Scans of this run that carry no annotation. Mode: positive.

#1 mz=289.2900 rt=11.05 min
dominant (over 20%) | 107.134
intermediate (5 to 20%) | 244.307

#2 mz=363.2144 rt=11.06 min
dominant (over 20%) | 267.287 309.326 327.309 345.332
intermediate (5 to 20%) | 121.134 223.202 241.250 249.204 251.280 269.294 279.329 281.275 285.314 291.293 297.288 299.367 315.314
minor (up to 5%) | 225.204 263.290

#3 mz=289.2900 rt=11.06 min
dominant (over 20%) | 88.143 106.142 270.384
intermediate (5 to 20%) | 107.122 271.356

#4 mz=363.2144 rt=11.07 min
dominant (over 20%) | 267.234 297.276 309.271 327.291 345.263
intermediate (5 to 20%) | 121.100 225.147 241.187 249.178 251.207 269.243 279.258 281.230 285.272 291.257 315.259
minor (up to 5%) | 223.171 239.176 299.243

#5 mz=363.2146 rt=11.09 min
dominant (over 20%) | 267.222 297.316 309.266 327.312 345.299
intermediate (5 to 20%) | 121.109 241.244 249.269 251.212 269.280 279.267 281.281 285.241 291.287 299.282 315.332
minor (up to 5%) | 223.214 225.206 263.234

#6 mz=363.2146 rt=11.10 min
dominant (over 20%) | 267.243 297.296 309.297 327.301 345.308
intermediate (5 to 20%) | 121.112 223.195 241.222 249.236 251.222 269.284 279.262 281.263 285.325 291.272 315.296
minor (up to 5%) | 171.181 209.156 225.172 239.212 263.250

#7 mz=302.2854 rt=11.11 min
dominant (over 20%) | 132.125 201.170 202.150 285.269
intermediate (5 to 20%) | 104.096 131.123 173.149 183.175 228.245
minor (up to 5%) | 155.160 158.191

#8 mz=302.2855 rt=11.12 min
dominant (over 20%) | 132.087 183.148 201.183 202.154 285.258
intermediate (5 to 20%) | 104.102 131.103 173.143 228.257 246.295
minor (up to 5%) | 103.125 141.137 155.130

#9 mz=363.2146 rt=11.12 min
dominant (over 20%) | 267.226 297.252 309.260 327.286 345.237
intermediate (5 to 20%) | 121.070 223.168 225.152 241.175 249.215 251.203 263.237 269.228 279.230 281.210 291.247 299.281 315.262
minor (up to 5%) | 147.082 209.116 239.175 285.214

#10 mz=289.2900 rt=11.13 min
dominant (over 20%) | 107.146

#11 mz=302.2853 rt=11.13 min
dominant (over 20%) | 132.142 201.177 202.160 285.265
intermediate (5 to 20%) | 103.118 104.111 131.122 158.184 173.172 183.178 228.259 246.299
minor (up to 5%) | 115.113 150.151 155.151 176.151 219.179 220.216

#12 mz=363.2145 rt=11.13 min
dominant (over 20%) | 267.228 297.282 309.279 327.283 345.265
intermediate (5 to 20%) | 121.104 223.186 225.201 241.211 249.211 251.229 263.242 269.264 279.251 281.244 285.245 291.272 299.271 315.294
minor (up to 5%) | 147.156 209.157 239.210

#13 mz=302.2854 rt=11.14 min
dominant (over 20%) | 104.110 132.127 183.164 201.174 202.151 285.279
intermediate (5 to 20%) | 103.109 131.142 150.098 158.136 173.164 176.153 228.223 246.267
minor (up to 5%) | 155.113

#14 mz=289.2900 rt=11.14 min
dominant (over 20%) | 131.124 158.189 188.239 201.192 202.180 215.234 225.221 243.301 246.173 257.253 261.297 273.929
intermediate (5 to 20%) | 113.086 132.129 191.076 207.110 216.238 217.167 228.230 259.168

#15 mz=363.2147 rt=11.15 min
dominant (over 20%) | 267.253 297.283 309.284 327.293 345.280
intermediate (5 to 20%) | 121.098 223.170 225.164 239.192 241.219 249.240 251.202 263.238 269.226 279.248 281.251 291.251 299.251 315.232
minor (up to 5%) | 285.271

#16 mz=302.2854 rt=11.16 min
dominant (over 20%) | 104.083 132.078 183.113 201.163 202.157
intermediate (5 to 20%) | 103.075 131.110 150.132 158.149 173.215 176.158 220.273 228.252 246.282 285.240
minor (up to 5%) | 155.201 219.145

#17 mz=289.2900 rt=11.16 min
dominant (over 20%) | 106.129
intermediate (5 to 20%) | 102.128 107.130

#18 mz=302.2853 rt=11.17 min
dominant (over 20%) | 104.108 131.133 132.106 183.171 201.163 202.170
intermediate (5 to 20%) | 103.076 150.106 158.183 173.145 176.134 220.173 246.258 285.270
minor (up to 5%) | 90.059 155.139 219.169

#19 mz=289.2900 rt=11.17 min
dominant (over 20%) | 106.142
intermediate (5 to 20%) | 107.145

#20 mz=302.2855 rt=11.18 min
dominant (over 20%) | 104.105 132.115 183.189 201.169 202.177
intermediate (5 to 20%) | 103.117 131.125 150.131 158.178 173.118 176.192 220.197 228.261 246.310 285.275

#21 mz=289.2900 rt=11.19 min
dominant (over 20%) | 107.138
intermediate (5 to 20%) | 201.228 202.217 227.270 273.162
minor (up to 5%) | 188.158 272.152

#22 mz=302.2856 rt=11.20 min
dominant (over 20%) | 104.104 132.085 183.130 201.163 202.142
intermediate (5 to 20%) | 103.097 131.091 150.078 155.117 158.152 173.115 176.125 228.245 246.260 285.266
minor (up to 5%) | 220.200

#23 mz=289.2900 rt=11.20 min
dominant (over 20%) | 107.133 118.121
intermediate (5 to 20%) | 119.106 202.241 243.153 257.211 259.246 261.208 286.331
minor (up to 5%) | 174.205

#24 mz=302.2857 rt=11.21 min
dominant (over 20%) | 104.086 131.120 132.110 201.151 202.140
intermediate (5 to 20%) | 103.109 150.196 158.134 173.114 176.146 183.148 228.242 246.280 285.242
minor (up to 5%) | 90.105 141.124 155.118 220.183

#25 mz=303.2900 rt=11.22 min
dominant (over 20%) | 132.140 201.181 202.147
intermediate (5 to 20%) | 133.114 150.134 158.176 159.172 173.150 176.166 183.172 203.146 228.271 246.301
minor (up to 5%) | 184.186

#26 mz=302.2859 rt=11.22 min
dominant (over 20%) | 104.075 131.100 132.102 183.142 201.183 202.152
intermediate (5 to 20%) | 103.101 150.112 155.111 158.165 173.128 176.160 228.245 246.274 285.273
minor (up to 5%) | 115.130 220.275

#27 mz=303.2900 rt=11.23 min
dominant (over 20%) | 104.136 131.168 132.139 201.156 202.153
intermediate (5 to 20%) | 103.138 133.146 150.124 158.189 159.141 173.178 176.174 183.160 184.170 203.145 228.231 246.266

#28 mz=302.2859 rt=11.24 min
dominant (over 20%) | 104.086 131.101 132.073 183.137 201.140 202.135
intermediate (5 to 20%) | 103.065 150.088 155.155 158.146 173.099 176.117 220.195 228.229 246.279 285.258
minor (up to 5%) | 90.080 141.107

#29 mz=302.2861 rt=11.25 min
dominant (over 20%) | 104.099 131.120 132.091 183.156 201.144 202.147
intermediate (5 to 20%) | 103.108 150.104 155.196 158.167 173.136 176.221 228.261 246.253 285.240
minor (up to 5%) | 220.167

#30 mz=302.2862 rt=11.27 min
dominant (over 20%) | 104.110 131.110 132.108 183.170 201.150 202.131
intermediate (5 to 20%) | 103.117 158.172 173.173 176.186 228.258 246.247 285.280
minor (up to 5%) | 155.158

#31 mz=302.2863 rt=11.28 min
dominant (over 20%) | 104.088 131.153 132.127 183.158 201.150 202.158
intermediate (5 to 20%) | 103.123 150.100 158.133 173.142 176.168 220.261 228.245 246.283 285.303
minor (up to 5%) | 90.083 141.129 155.098 219.094

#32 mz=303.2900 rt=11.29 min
dominant (over 20%) | 104.129 131.123 132.107 201.141 202.121
intermediate (5 to 20%) | 103.121 133.092 150.094 158.157 173.144 176.148 183.144 228.201 246.243
minor (up to 5%) | 159.140 184.152 203.123

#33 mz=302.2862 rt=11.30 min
dominant (over 20%) | 104.078 131.132 132.098 201.170 202.150
intermediate (5 to 20%) | 103.097 150.103 155.203 158.124 173.131 176.147 183.142 228.228 246.284
minor (up to 5%) | 219.123 220.266

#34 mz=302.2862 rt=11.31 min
dominant (over 20%) | 104.086 131.126 132.092 201.130 202.109
intermediate (5 to 20%) | 103.073 150.098 158.145 173.102 176.144 183.128 228.220 246.249

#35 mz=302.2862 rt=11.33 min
dominant (over 20%) | 104.085 131.134 132.117 201.171 202.165
intermediate (5 to 20%) | 103.120 150.104 155.188 158.185 173.142 176.153 183.150 228.229 246.266
minor (up to 5%) | 90.077

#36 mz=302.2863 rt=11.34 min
dominant (over 20%) | 104.115 131.156 132.115 201.186 202.171
intermediate (5 to 20%) | 103.125 150.138 158.151 173.136 176.193 183.157 246.283
minor (up to 5%) | 220.196

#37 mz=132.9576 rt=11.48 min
dominant (over 20%) | 89.019 101.057 105.104
intermediate (5 to 20%) | 87.101 90.092
minor (up to 5%) | 88.116

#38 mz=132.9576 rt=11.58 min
dominant (over 20%) | 88.991 101.042 105.089
intermediate (5 to 20%) | 87.085 91.095
minor (up to 5%) | 88.123

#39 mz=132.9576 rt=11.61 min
dominant (over 20%) | 88.999 101.017
intermediate (5 to 20%) | 87.051 105.132
minor (up to 5%) | 88.080

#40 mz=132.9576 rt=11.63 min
dominant (over 20%) | 88.994 101.027 105.100
intermediate (5 to 20%) | 87.104

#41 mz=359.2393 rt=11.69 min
dominant (over 20%) | 185.134 299.089 315.287 327.368 341.324
intermediate (5 to 20%) | 271.241 295.340 299.712 301.330 303.220 309.377 313.338 314.340 326.728 331.297 343.288
minor (up to 5%) | 161.212 175.133 297.308 329.324 349.720

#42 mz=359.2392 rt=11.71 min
dominant (over 20%) | 185.097 299.079 313.226 315.292 341.361
intermediate (5 to 20%) | 247.084 271.284 275.328 303.284 309.381 314.218 316.358 323.242 326.817 331.309 343.193
minor (up to 5%) | 283.204 329.299 342.294

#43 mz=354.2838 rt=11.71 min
dominant (over 20%) | 103.132 175.127 337.363

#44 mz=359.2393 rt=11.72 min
dominant (over 20%) | 185.110 299.100 313.133 315.214 327.311 340.416 341.332
intermediate (5 to 20%) | 167.179 247.188 271.158 280.149 297.338 303.190 309.268 316.158 317.276 323.266 328.297 329.221 344.348
minor (up to 5%) | 301.162 350.191

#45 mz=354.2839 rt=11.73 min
dominant (over 20%) | 103.099 175.063 337.217

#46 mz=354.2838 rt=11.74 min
dominant (over 20%) | 103.130 175.111 337.347

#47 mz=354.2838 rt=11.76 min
dominant (over 20%) | 103.113 175.088 337.214

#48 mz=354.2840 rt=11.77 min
dominant (over 20%) | 103.091 175.078 337.315

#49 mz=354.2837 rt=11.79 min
dominant (over 20%) | 103.106 175.106 337.221

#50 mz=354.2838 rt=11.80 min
dominant (over 20%) | 103.124 175.129 337.183

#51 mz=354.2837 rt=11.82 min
dominant (over 20%) | 103.107 175.100 337.323

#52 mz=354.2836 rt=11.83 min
dominant (over 20%) | 103.085 175.103 337.348

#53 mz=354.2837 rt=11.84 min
dominant (over 20%) | 103.112 175.099
intermediate (5 to 20%) | 337.355
minor (up to 5%) | 336.745

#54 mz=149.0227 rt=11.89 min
dominant (over 20%) | 117.053 121.020
intermediate (5 to 20%) | 93.091 107.120 119.063 122.057 131.111
minor (up to 5%) | 84.954 127.124

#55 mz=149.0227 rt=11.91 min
dominant (over 20%) | 116.981 121.051
intermediate (5 to 20%) | 107.107 119.041 130.167 131.167
minor (up to 5%) | 105.046

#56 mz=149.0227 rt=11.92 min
dominant (over 20%) | 116.992 119.068 121.056
intermediate (5 to 20%) | 135.054
minor (up to 5%) | 122.124

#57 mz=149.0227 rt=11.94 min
dominant (over 20%) | 116.989 118.980 121.043
intermediate (5 to 20%) | 81.045 85.066 93.083 107.078 122.017 131.089 133.098

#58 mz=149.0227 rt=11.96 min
dominant (over 20%) | 116.986 119.063 121.078
intermediate (5 to 20%) | 93.103 107.082
minor (up to 5%) | 85.003 131.031

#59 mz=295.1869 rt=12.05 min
dominant (over 20%) | 183.029 232.901 263.299 277.291
intermediate (5 to 20%) | 199.028 211.113 223.186 238.231 245.276 250.188 251.059 252.265 259.224 264.203 265.102 267.201 279.290 280.259
minor (up to 5%) | 237.191 239.189 249.237 253.226

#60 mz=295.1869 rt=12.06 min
dominant (over 20%) | 183.062 232.933 263.321 277.325
intermediate (5 to 20%) | 219.021 223.069 233.905 238.272 251.173 254.320 259.222 265.198 267.231 280.301

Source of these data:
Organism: Homo sapiens
MS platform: LTQ Orbitrap Velos (Thermo Scientific)
Preparation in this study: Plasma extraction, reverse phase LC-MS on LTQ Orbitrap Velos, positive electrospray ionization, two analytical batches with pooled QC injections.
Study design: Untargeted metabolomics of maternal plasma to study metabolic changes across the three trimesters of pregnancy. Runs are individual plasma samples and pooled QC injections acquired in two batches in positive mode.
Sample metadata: material: maternal plasma
Title: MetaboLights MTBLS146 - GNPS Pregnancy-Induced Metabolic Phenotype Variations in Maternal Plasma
